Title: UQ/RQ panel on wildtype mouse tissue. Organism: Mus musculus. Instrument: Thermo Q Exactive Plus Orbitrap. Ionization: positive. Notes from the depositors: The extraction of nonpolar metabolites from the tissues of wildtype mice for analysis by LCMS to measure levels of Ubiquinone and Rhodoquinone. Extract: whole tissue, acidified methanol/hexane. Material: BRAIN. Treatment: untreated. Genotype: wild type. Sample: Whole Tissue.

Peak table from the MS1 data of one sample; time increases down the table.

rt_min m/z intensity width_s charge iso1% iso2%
11.30 820.632 3.9e4 9 - - -
11.30 818.503 2.8e4 2 - - -
11.30 761.428 1.7e4 1 - - -
11.30 869.586 1.6e4 3 - - -
11.30 939.461 1.5e4 6 - - -
11.30 829.474 2.2e4 2 - - -
11.30 840.575 5.5e4 1 - - -
11.30 843.570 2.1e4 1 - - -
11.30 808.588 2.0e4 1 - - -
11.30 807.577 1.6e4 1 - - -
11.31 795.511 2.2e4 2 - - -
11.31 806.591 4.0e4 2 - - -
11.31 900.575 2.4e4 3 - - -
11.31 799.547 2.1e4 1 - - -
11.31 907.531 1.5e4 3 - - -
11.31 810.476 1.5e4 2 - - -
11.31 809.477 1.7e4 2 - - -
11.31 929.597 1.6e4 7 - - -
11.31 841.555 2.6e4 2 - - -
11.31 862.433 2.1e4 3 - - -
11.32 807.461 2.0e4 3 - - -
11.32 892.639 1.7e4 2 - - -
11.32 852.476 2.8e4 14 - - -
11.32 696.501 2.6e4 14 - - -
11.32 857.521 2.5e4 1 - - -
11.32 843.589 2.4e4 1 - - -
11.32 709.511 1.7e4 13 - - -
11.32 784.579 2.1e4 4 - - -
11.32 847.457 1.5e4 8 - - -
11.32 757.543 1.5e4 8 - - -
11.32 789.623 5.4e4 2 - - -
11.32 808.604 2.2e4 1 - - -
11.33 867.457 2.8e4 4 - - -
11.33 637.521 2.1e4 3 - - -
11.33 870.446 1.9e4 5 - - -
11.33 784.499 1.6e4 2 - - -
11.33 840.576 5.3e4 4 1 56 -
11.33 872.447 3.1e4 13 - - -
11.33 878.588 2.5e4 2 - - -
11.33 808.587 1.8e4 1 - - -
11.33 843.572 1.9e4 2 - - -
11.33 865.445 1.8e4 9 - - -
11.33 761.427 1.6e4 7 - - -
11.33 884.543 2.3e4 5 - - -
11.33 732.548 1.8e4 8 - - -
11.34 818.562 3.0e4 3 - - -
11.34 906.624 2.7e4 7 - - -
11.34 841.556 2.6e4 2 - - -
11.34 878.565 2.1e4 5 - - -
11.34 841.435 2.7e4 23 - - -
11.34 807.578 1.8e4 2 - - -
11.34 862.432 1.9e4 3 - - -
11.34 835.644 1.9e4 1 - - -
11.34 808.603 2.5e4 1 - - -
11.34 829.461 2.4e4 3 - - -
11.34 900.553 1.8e4 2 - - -
11.35 890.646 3.5e4 3 - - -
11.35 784.599 2.3e4 1 - - -
11.35 891.473 1.4e4 2 - - -
11.35 805.445 5.4e4 3 - - -
11.35 911.565 3.2e4 5 - - -
11.35 840.551 4.9e4 2 - - -
11.35 811.608 3.3e4 22 - - -
11.36 730.579 4.0e4 2 - - -
11.36 832.471 3.4e4 1 - - -
11.36 783.571 2.6e4 1 - - -
11.36 774.833 1.9e4 3 - - -
11.36 807.461 1.8e4 1 - - -
11.36 748.805 1.6e4 3 - - -
11.36 900.574 2.3e4 1 - - -
11.36 751.322 2.0e4 4 - - -
11.36 809.466 1.7e4 10 - - -
11.36 819.579 1.5e4 1 - - -
11.37 806.568 3.5e4 4 - - -
11.37 784.503 1.8e4 2 - - -
11.37 730.595 4.6e4 1 - - -
11.37 806.593 3.8e4 3 - - -
11.37 832.477 3.5e4 7 - - -
11.37 784.576 2.2e4 2 - - -
11.37 941.475 1.9e4 10 - - -
11.38 891.639 2.0e4 1 - - -
11.38 808.586 1.8e4 1 - - -
11.38 822.456 1.6e4 1 - - -
11.38 884.550 2.2e4 2 - - -
11.39 829.472 2.2e4 8 - - -
11.39 853.463 1.5e4 9 - - -
11.39 731.560 1.5e4 2 - - -
11.39 696.509 2.2e4 2 - - -
11.39 781.553 3.1e4 2 - - -
11.39 861.529 1.8e4 5 - - -
11.39 892.640 1.5e4 2 - - -
11.40 843.443 2.2e4 20 - - -
11.40 785.512 1.8e4 2 - - -
11.40 732.553 1.7e4 1 - - -
11.40 886.566 2.7e4 9 - - -
11.40 808.603 2.3e4 2 - - -
11.40 784.594 2.3e4 1 - - -
11.40 799.550 2.2e4 1 - - -
11.40 884.528 2.2e4 2 - - -
11.40 807.577 1.8e4 7 - - -
11.41 869.584 2.1e4 6 - - -
11.41 704.510 3.6e4 1 - - -
11.41 852.469 2.9e4 5 - - -
11.41 845.453 2.0e4 1 - - -
11.41 840.578 4.8e4 1 - - -
11.41 730.573 4.6e4 3 - - -
11.41 819.564 1.7e4 1 - - -
11.41 852.457 2.5e4 1 - - -
11.42 886.543 1.9e4 3 - - -
11.42 757.545 1.8e4 7 - - -
11.42 784.575 1.8e4 1 - - -
11.42 751.772 2.7e4 7 - - -
11.43 864.429 3.3e4 2 - - -
11.43 808.582 2.2e4 1 - - -
11.43 884.528 2.0e4 1 - - -
11.43 822.457 1.4e4 5 - - -
11.43 820.616 3.9e4 1 - - -
11.44 789.623 5.3e4 2 - - -
11.44 841.555 3.0e4 6 - - -
11.44 799.547 2.4e4 4 - - -
11.44 867.467 1.7e4 1 - - -
11.44 854.457 1.5e4 2 - - -
11.44 819.565 2.0e4 2 - - -
11.44 732.558 1.6e4 2 - - -
11.44 835.632 1.5e4 3 - - -
11.44 704.530 4.9e4 3 - - -
11.44 869.594 2.4e4 2 - - -
11.45 840.577 5.0e4 2 - - -
11.46 889.575 2.2e4 26 - - -
11.47 906.604 1.8e4 1 - - -
11.47 808.603 2.3e4 1 - - -
11.47 808.581 2.3e4 1 - - -
11.48 786.490 3.2e4 1 - - -
11.48 844.449 1.9e4 3 - - -
11.48 877.545 1.7e4 1 - - -
11.49 817.456 1.6e4 1 - - -
